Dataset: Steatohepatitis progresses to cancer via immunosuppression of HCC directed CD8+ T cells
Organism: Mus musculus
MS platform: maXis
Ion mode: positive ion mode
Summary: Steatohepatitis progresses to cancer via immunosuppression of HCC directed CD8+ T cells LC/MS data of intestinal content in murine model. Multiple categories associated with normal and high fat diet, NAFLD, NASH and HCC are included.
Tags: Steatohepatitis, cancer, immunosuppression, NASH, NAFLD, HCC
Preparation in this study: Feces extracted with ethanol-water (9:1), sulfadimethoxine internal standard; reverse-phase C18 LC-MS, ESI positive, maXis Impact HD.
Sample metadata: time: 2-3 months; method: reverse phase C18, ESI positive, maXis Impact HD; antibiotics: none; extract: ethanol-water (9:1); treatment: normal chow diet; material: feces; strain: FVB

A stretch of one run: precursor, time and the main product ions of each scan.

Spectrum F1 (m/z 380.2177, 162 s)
Ion m/z: 380.213,378.235,378.202,378.151,364.213,362.183,361.127,267.129,216.138,215.138,188.152,187.144,166.084,158.094,156.076,142.121,120.082,120.045,116.071,110.073,86.097,84.082
RA: 532,153,117,156,66,85,86,222,105,927,153,999,133,74,69,99,213,261,78,83,398,81

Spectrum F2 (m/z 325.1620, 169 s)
Ion m/z: 325.160,323.197,323.147,323.097,307.148,307.120,293.143,288.115,264.161,263.161,257.190,239.165,195.062,129.102,126.093,123.046,120.080,116.072,114.068,106.999,86.099,84.083
RA: 999,247,131,83,367,187,76,77,86,516,77,83,337,126,80,122,173,90,76,101,104,98

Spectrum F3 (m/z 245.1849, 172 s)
Ion m/z: 245.184,227.159,227.122,212.181,211.100,191.105,182.117,171.112,132.102,87.099,86.097
RA: 851,62,43,46,42,76,41,43,50,124,999

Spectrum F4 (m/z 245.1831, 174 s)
Ion m/z: 245.183,227.165,210.153,209.150,199.182,163.148,153.091,132.100,87.099,86.098
RA: 869,247,60,271,56,93,47,62,62,999

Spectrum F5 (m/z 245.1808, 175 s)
Ion m/z: 245.181,228.170,227.164,210.157,209.153,191.144,163.149,153.090,132.101,86.098
RA: 999,73,310,61,484,96,216,56,42,897

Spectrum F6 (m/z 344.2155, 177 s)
Ion m/z: 344.219,342.230,342.172,327.096,326.207,325.226,310.173,309.205,298.175,282.152,267.103,213.160,185.163,173.124,168.138,167.109,139.111,129.104,121.065,120.080,86.099,81.071
RA: 999,270,334,197,174,195,177,229,410,189,180,261,183,177,200,183,171,224,195,177,372,218

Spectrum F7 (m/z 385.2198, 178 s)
Ion m/z: 385.219,383.234,383.202,383.164,369.092,365.204,347.180,341.103,311.095,303.202,297.109,289.169,265.089,226.157,157.135,156.079,132.099,131.086,129.103,120.080,116.071,86.097
RA: 999,214,276,130,112,179,110,248,125,127,133,106,146,131,118,116,139,106,179,111,100,306

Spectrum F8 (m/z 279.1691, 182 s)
Ion m/z: 279.168,261.149,166.085,120.082,86.097
RA: 762,46,141,145,999

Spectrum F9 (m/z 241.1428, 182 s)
Ion m/z: 241.143,233.165,224.155,219.124,209.082,205.100,195.137,195.088,172.095,160.114,159.116,156.133,148.052,146.066,143.071,140.070,127.071,126.055,115.043,107.084,107.047,86.097
RA: 999,82,91,99,108,93,137,108,123,88,82,88,79,120,79,82,93,91,161,108,108,99

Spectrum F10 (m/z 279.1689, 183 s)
Ion m/z: 279.167,166.084,120.079,87.101,86.098
RA: 510,111,105,54,999

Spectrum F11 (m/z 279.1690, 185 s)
Ion m/z: 279.168,231.112,166.085,120.081,86.098
RA: 746,97,198,120,999

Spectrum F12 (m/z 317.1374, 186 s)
Ion m/z: 315.205,315.174,301.114,299.181,282.116,281.115,270.188,263.112,239.109,235.109,203.098,187.076,179.070,162.060,161.061,159.085,145.064,133.066,131.087,123.081,107.049,86.096
RA: 59,81,67,65,137,999,48,130,68,49,50,104,209,47,141,58,76,359,49,45,271,108

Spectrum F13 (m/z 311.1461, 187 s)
Ion m/z: 311.145,309.216,309.168,309.130,295.088,289.122,271.159,268.166,265.167,257.119,237.121,233.114,191.112,168.104,160.078,154.087,152.064,133.098,120.083,116.072,110.068,95.088
RA: 999,49,42,41,33,23,31,26,27,25,25,29,31,34,30,34,38,42,54,47,45,33

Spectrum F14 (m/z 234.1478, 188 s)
Ion m/z: 234.151,227.048,217.144,216.140,215.129,202.116,202.035,201.114,190.070,190.053,188.107,186.092,174.089,173.083,172.074,162.054,161.129,145.092,133.052,110.074,95.089,87.080
RA: 608,98,161,536,142,158,104,999,117,132,296,214,123,325,230,747,142,104,104,101,132,98

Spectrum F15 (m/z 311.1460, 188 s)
Ion m/z: 311.144,309.184,309.120,295.165,293.194,292.066,286.688,286.103,284.137,267.141,265.251,263.075,249.152,183.137,168.102,154.086,129.101,120.065,114.068,95.087,86.096,84.082
RA: 999,35,32,53,41,37,33,41,35,34,34,40,38,31,58,71,37,35,35,34,43,67

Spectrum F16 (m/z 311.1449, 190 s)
Ion m/z: 311.146,309.215,309.177,309.129,292.203,291.170,291.144,275.097,255.267,222.112,200.102,173.099,166.087,165.081,140.087,123.119,120.080,107.050,97.066,91.056,86.097,84.083
RA: 999,90,198,75,98,147,82,67,68,68,82,79,167,65,70,104,75,93,102,97,93,118

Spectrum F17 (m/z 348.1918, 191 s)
Ion m/z: 348.190,346.257,346.224,346.180,329.152,313.179,305.205,304.201,286.190,268.182,267.170,244.158,225.089,217.102,187.105,178.088,174.100,160.131,159.114,140.067,136.060,86.100
RA: 999,113,173,185,149,87,170,629,188,112,173,83,104,175,95,187,87,282,224,82,113,211

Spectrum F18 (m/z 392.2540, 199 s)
Ion m/z: 392.252,390.230,390.187,377.278,359.269,279.170,262.159,261.157,233.165,227.174,227.142,227.088,215.106,209.079,199.179,180.100,167.070,149.060,129.104,123.045,120.082,86.098
RA: 634,205,393,363,137,429,229,481,318,999,209,226,127,179,308,247,636,728,160,123,671,815

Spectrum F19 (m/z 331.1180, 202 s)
Ion m/z: 329.199,313.177,313.117,296.096,295.095,285.109,277.083,269.188,267.102,250.093,249.091,226.095,225.092,221.093,202.108,185.111,167.074,145.098,145.066,137.059,120.080,86.098
RA: 157,107,175,229,999,155,144,120,658,114,282,138,140,217,100,136,170,112,101,107,101,98

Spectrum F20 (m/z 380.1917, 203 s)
Ion m/z: 378.236,378.189,378.145,365.187,363.173,347.179,330.209,311.161,307.266,265.140,245.061,215.143,191.091,185.169,177.058,173.081,167.075,163.072,132.100,120.084,105.056,87.045
RA: 428,319,304,188,297,237,188,192,233,248,218,207,210,240,270,300,180,218,315,225,233,999

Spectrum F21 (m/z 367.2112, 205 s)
Ion m/z: 367.212,365.247,365.227,351.213,350.193,349.198,348.216,331.186,329.117,311.160,305.163,303.202,285.184,273.183,209.106,199.112,171.079,167.070,133.034,130.067,116.073,86.096
RA: 999,117,115,115,129,318,96,115,103,107,127,156,150,94,121,109,107,96,107,98,121,193

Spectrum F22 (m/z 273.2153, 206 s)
Ion m/z: 273.213,266.169,258.179,256.190,255.169,254.229,254.171,244.059,240.071,238.162,237.156,229.130,194.152,186.149,168.139,160.132,159.112,142.081,133.099,102.054,87.100,86.098
RA: 629,128,171,118,626,97,128,128,84,92,409,84,166,220,123,999,100,95,84,92,87,863

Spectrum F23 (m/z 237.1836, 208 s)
Ion m/z: 237.183,235.049,220.131,219.059,213.068,207.121,199.165,182.095,177.161,159.118,158.090,157.124,152.056,145.132,140.109,137.062,135.125,121.033,116.965,109.106,95.089,81.070
RA: 999,112,185,109,122,129,119,96,112,112,149,159,99,162,132,132,112,103,122,132,106,159

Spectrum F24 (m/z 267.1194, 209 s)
Ion m/z: 267.116,260.155,252.093,250.090,243.113,235.194,218.144,217.123,215.131,207.093,206.077,205.110,190.087,177.092,159.074,147.079,136.039,135.125,135.080,134.060,107.083,107.049
RA: 999,114,167,84,76,74,86,89,81,71,134,89,84,71,76,142,89,76,76,114,101,129

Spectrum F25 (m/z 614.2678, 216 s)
Ion m/z: 538.281,536.269,536.234,533.325,520.271,517.309,516.303,502.258,499.288,498.289,484.247,481.283,480.279,463.266,462.266,395.253,338.263,337.252,319.241,295.203,148.005,126.021
RA: 215,133,149,216,457,85,101,239,137,534,257,88,331,410,999,98,76,247,108,75,116,110

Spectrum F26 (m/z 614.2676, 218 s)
Ion m/z: 612.301,538.282,536.236,533.322,521.261,520.270,516.303,502.263,499.290,498.290,484.244,480.277,464.276,463.263,462.268,377.240,359.232,337.253,319.245,227.144,225.166,148.003
RA: 88,145,116,236,85,443,100,186,83,539,198,402,120,250,999,88,91,413,149,88,92,252

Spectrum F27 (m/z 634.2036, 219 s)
Ion m/z: 554.245,538.233,537.236,536.236,522.247,518.229,501.217,500.213
RA: 94,70,226,999,42,65,67,157

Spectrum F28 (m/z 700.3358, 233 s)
Ion m/z: 700.339,698.321,577.266,576.258,575.278,575.242,574.243,573.240,452.174,451.175,450.169,378.145,337.254,325.155,313.119,301.153,285.158,284.148,283.140,271.140,225.134,136.075
RA: 999,495,67,136,90,87,61,66,102,277,663,49,47,99,45,83,46,49,152,81,92,52

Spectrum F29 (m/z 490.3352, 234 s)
Ion m/z: 490.334,488.335,488.263,487.327,469.348,469.290,360.215,293.208,287.136,279.167,275.200,263.138,233.167,213.161,184.073,173.126,173.116,152.067,136.073,133.101,120.079,86.098
RA: 999,58,125,71,50,48,58,52,53,195,86,51,66,86,123,50,50,51,51,60,141,63

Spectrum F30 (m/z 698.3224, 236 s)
Ion m/z: 698.321,696.344,695.367,576.257,575.248,574.245,573.242,462.268,452.182,451.172,450.170,408.158,326.163,325.152,287.097,284.154,283.143,270.126,240.094,225.138,211.121,129.104
RA: 999,65,51,69,93,99,180,39,75,221,634,43,41,97,39,49,141,39,41,45,52,46

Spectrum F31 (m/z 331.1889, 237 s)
Ion m/z: 329.165,329.116,320.074,315.160,313.127,312.245,311.107,285.185,277.215,268.176,267.175,257.129,239.173,237.138,211.113,189.095,173.130,173.100,161.098,137.059,131.090,83.089
RA: 220,347,249,367,208,208,347,538,281,220,999,273,220,249,347,245,351,306,200,204,208,261

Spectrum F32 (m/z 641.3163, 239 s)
Ion m/z: 641.317,639.301,638.407,638.354,638.315,542.252,516.233,473.244,472.241,471.238,470.227,412.177,347.162,346.152,345.144,302.137,288.146,287.138,269.128,257.125,180.100,162.075
RA: 999,492,82,82,63,74,59,108,428,88,94,59,140,493,841,58,100,175,76,63,114,63

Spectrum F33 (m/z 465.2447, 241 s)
Ion m/z: 463.316,463.281,462.260,448.211,446.280,423.309,420.287,409.281,300.166,215.187,213.168,205.054,191.088,182.133,181.048,173.080,165.090,156.076,120.083,112.086,110.073,87.046
RA: 516,586,883,354,406,400,754,322,503,316,612,335,522,348,342,445,354,999,567,425,432,896

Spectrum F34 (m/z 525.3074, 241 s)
Ion m/z: 525.304,523.347,523.297,523.227,522.269,505.319,504.315,487.303,469.276,297.114,291.160,265.152,261.160,221.087,219.151,213.127,175.120,146.064,125.095,120.082,119.087,86.097
RA: 999,279,884,336,519,317,355,259,279,235,240,399,327,264,259,442,250,245,250,360,408,408

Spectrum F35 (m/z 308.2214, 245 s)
Ion m/z: 308.220,306.247,291.213,290.210,289.172,286.185,273.148,262.219,211.137,211.113,193.141,192.132,180.102,179.131,137.103,137.052,135.119,123.082,117.902,110.050,93.071,82.889
RA: 999,65,115,204,52,51,52,51,51,67,60,55,66,57,69,49,92,51,60,47,57,51

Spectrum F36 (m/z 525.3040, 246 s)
Ion m/z: 525.306,523.305,523.241,522.274,522.209,505.345,360.227,343.178,303.172,297.160,279.169,248.154,247.147,246.133,219.150,213.122,196.058,166.085,156.078,135.080,120.082,86.098
RA: 999,364,459,290,147,138,915,154,224,169,668,147,203,135,601,135,154,154,130,205,560,333

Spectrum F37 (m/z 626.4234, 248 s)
Ion m/z: 626.427,624.358,624.305,623.359,623.257,608.396,513.340,495.330,329.221,298.212,286.181,227.175,216.134,198.120,187.146,185.127,173.129,166.087,137.059,129.104,120.079,117.055
RA: 999,101,94,60,77,61,87,50,68,87,42,106,106,46,47,45,44,51,60,73,52,52

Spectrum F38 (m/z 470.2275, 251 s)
Ion m/z: 470.229,468.296,468.238,467.280,346.146,345.143,317.149
RA: 590,157,54,51,141,999,60

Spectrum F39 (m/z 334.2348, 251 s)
Ion m/z: 334.236,332.695,332.186,322.168,315.193,314.172,312.047,310.661,299.111,297.183,296.245,277.888,273.204,272.210,269.185,259.201,257.175,250.157,244.205,176.110,157.091,116.070
RA: 999,72,109,104,63,116,57,141,59,71,61,68,67,57,77,60,95,64,63,76,59,108

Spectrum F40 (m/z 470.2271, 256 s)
Ion m/z: 470.232,468.334,468.264,467.270,455.310,453.285,437.306,346.147,345.142,317.148,285.126,266.115,189.163,173.129,161.131,159.118,158.117,157.100,145.100,143.086,133.099,120.080
RA: 502,139,87,111,67,55,70,136,999,51,45,62,51,56,46,64,187,47,46,56,44,49

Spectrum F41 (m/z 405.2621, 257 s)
Ion m/z: 403.263,403.167,389.270,388.256,387.243,371.265,369.241,352.235,351.227,333.218,211.176,195.114,194.116,185.127,181.103,159.118,155.095,148.111,133.065,120.083,96.046,86.098
RA: 461,341,386,379,999,341,765,480,841,594,576,411,411,461,500,594,417,341,335,360,563,335

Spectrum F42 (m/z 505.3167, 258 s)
Ion m/z: 505.313,503.331,502.272,487.298,469.301,467.305,453.306,451.284,405.273,301.179,261.151,207.171,205.160,199.147,189.127,173.133,159.116,145.098,136.076,135.080,133.100,86.098
RA: 999,759,355,777,417,621,413,342,377,617,413,475,369,875,613,364,355,342,395,409,524,581

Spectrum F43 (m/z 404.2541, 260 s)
Ion m/z: 402.259,402.149,385.188,371.258,369.247,353.246,351.232,349.192,333.222,239.176,229.166,211.178,211.149,199.148,166.083,163.115,160.133,121.103,121.084,112.113,98.098,86.101
RA: 441,320,266,999,310,459,364,315,320,490,338,369,220,220,220,288,360,306,252,378,373,257

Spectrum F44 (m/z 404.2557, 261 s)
Ion m/z: 402.279,402.238,389.273,388.213,387.251,385.225,371.254,369.184,359.146,353.248,351.234,275.119,241.171,239.165,237.166,211.184,209.121,165.095,160.134,159.115,157.100,135.082
RA: 999,672,875,407,424,407,601,575,486,778,495,486,398,433,424,442,478,504,575,371,433,513

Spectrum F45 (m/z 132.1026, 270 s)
Ion m/z: 132.102,115.072,114.091,104.006,86.098,86.046
RA: 999,26,64,55,587,44

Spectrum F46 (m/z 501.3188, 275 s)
Ion m/z: 501.315,499.304,499.231,487.308,485.329,484.314,483.309,467.310,465.303,439.315,438.316,393.318,355.264,293.211,211.138,191.142,187.150,185.130,175.148,173.130,169.102,149.132
RA: 999,262,381,280,277,266,471,331,309,323,280,352,370,266,277,284,363,607,323,385,327,277

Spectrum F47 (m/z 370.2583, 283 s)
Ion m/z: 370.260,356.264,355.262,353.248,352.247,334.236,227.179,213.159,159.116,157.101,133.102
RA: 61,47,999,46,129,86,47,60,68,44,45

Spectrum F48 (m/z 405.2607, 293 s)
Ion m/z: 403.351,403.278,389.269,389.227,387.247,373.262,372.258,371.257,369.238,353.247,351.230,333.218,295.210,279.239,273.188,245.159,243.172,209.129,199.148,181.121,157.105,125.092
RA: 173,154,537,154,389,209,247,999,691,623,273,170,151,235,161,167,161,350,247,215,193,180

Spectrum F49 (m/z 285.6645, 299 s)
Ion m/z: 283.161,283.119,274.155,272.154,267.195,263.149,260.146,254.144,251.140,245.144,242.136,233.131,224.124,215.119,206.114,203.066,197.107,178.101,164.086,95.087,83.087,81.072
RA: 133,87,161,492,95,221,502,215,544,194,512,428,999,371,166,107,123,90,128,98,109,119

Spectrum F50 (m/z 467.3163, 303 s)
Ion m/z: 467.320,465.254,464.315,453.298,447.246,441.299,429.232,425.304,411.219,407.291,355.262,213.162,201.162,189.162,187.144,163.148,161.131,159.115,147.116,145.101,133.100,131.085
RA: 999,328,283,397,251,204,360,312,227,250,298,275,429,221,347,230,427,347,213,259,331,241

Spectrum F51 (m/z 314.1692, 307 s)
Ion m/z: 306.154,303.673,297.239,292.146,288.125,279.230,277.097,275.156,273.125,272.138,247.059,230.942,167.097,163.077,153.052,147.045,145.103,141.127,135.085,133.099,131.085,75.048
RA: 333,633,422,333,344,999,322,322,377,355,344,322,389,411,355,688,344,355,389,888,389,400

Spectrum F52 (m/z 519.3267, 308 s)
Ion m/z: 517.290,516.330,503.334,502.335,501.316,499.304,483.300,455.318,453.299,437.303,435.301,217.154,188.072,187.149,175.151,175.115,173.133,161.134,149.131,145.100,133.100,119.087
RA: 419,401,218,195,999,669,327,315,510,368,206,271,280,203,548,239,271,351,327,277,259,362

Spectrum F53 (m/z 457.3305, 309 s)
Ion m/z: 457.334,440.319,439.319,421.308,237.146,221.190,219.173,219.139,205.158,203.179,201.162,193.159,189.161,177.165,175.148,173.133,161.133,159.117,145.102,133.101,119.086,109.102
RA: 999,254,815,164,216,237,260,233,779,190,205,188,160,198,280,390,397,383,233,421,252,251

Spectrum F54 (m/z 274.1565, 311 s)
Ion m/z: 274.156,272.155,263.150,263.095,259.183,256.164,255.156,250.170,242.137,241.128,233.131,233.089,231.140,229.142,227.126,224.120,223.115,215.119,181.110,159.107,147.111,94.984
RA: 389,740,684,305,314,583,999,379,925,444,305,314,305,342,481,684,314,684,324,398,305,342

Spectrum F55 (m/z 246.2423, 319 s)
Ion m/z: 246.244,238.088,229.237,228.234,227.094,211.210,210.228,209.101,204.154,202.122,193.038,171.026,165.025,155.069,132.074
RA: 999,117,57,567,89,78,85,96,92,57,78,103,113,60,152

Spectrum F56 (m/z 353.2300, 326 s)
Ion m/z: 353.229,351.210,351.147,340.187,337.253,333.199,331.159,321.173,319.668,305.187,279.176,210.114,183.117,180.081,173.135,147.043,133.101,124.076,121.100,119.087,116.074,84.083
RA: 999,188,109,75,98,90,79,72,79,109,64,81,118,111,107,70,70,95,66,79,63,81

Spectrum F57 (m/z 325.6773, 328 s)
Ion m/z: 323.691,323.175,314.679,314.170,313.161,311.662,308.222,307.273,305.735,304.140,303.164,298.131,294.171,291.149,273.136,232.137,215.105,173.131,164.149,141.067,133.099,93.072
RA: 207,332,311,999,204,401,183,221,138,204,736,401,152,712,173,173,145,138,128,159,149,173

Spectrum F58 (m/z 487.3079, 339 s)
Ion m/z: 487.305,485.320,485.252,484.311,469.300,467.306,453.306,451.286,407.294,357.278,233.151,199.146,189.127,187.148,177.161,173.132,159.117,157.101,123.119,121.103,119.085,107.085
RA: 999,639,346,256,380,480,325,356,252,273,304,280,245,384,277,280,252,280,308,259,311,456

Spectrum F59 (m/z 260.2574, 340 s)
Ion m/z: 260.256,243.251,242.246,242.181,236.109,228.197,227.079,224.237,213.158,212.236,125.990,118.918,109.105,97.105,81.062
RA: 999,136,806,34,34,34,33,44,34,139,35,34,41,63,41

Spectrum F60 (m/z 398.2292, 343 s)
Ion m/z: 398.233,396.296,396.249,388.677,381.329,380.221,379.305,368.177,354.179,351.203,337.189,259.218,258.214,257.208,253.190,226.212,213.163,195.147,188.105,173.130,159.121,114.066
RA: 601,343,162,93,67,177,62,62,64,64,104,71,226,999,91,140,98,66,60,60,66,67
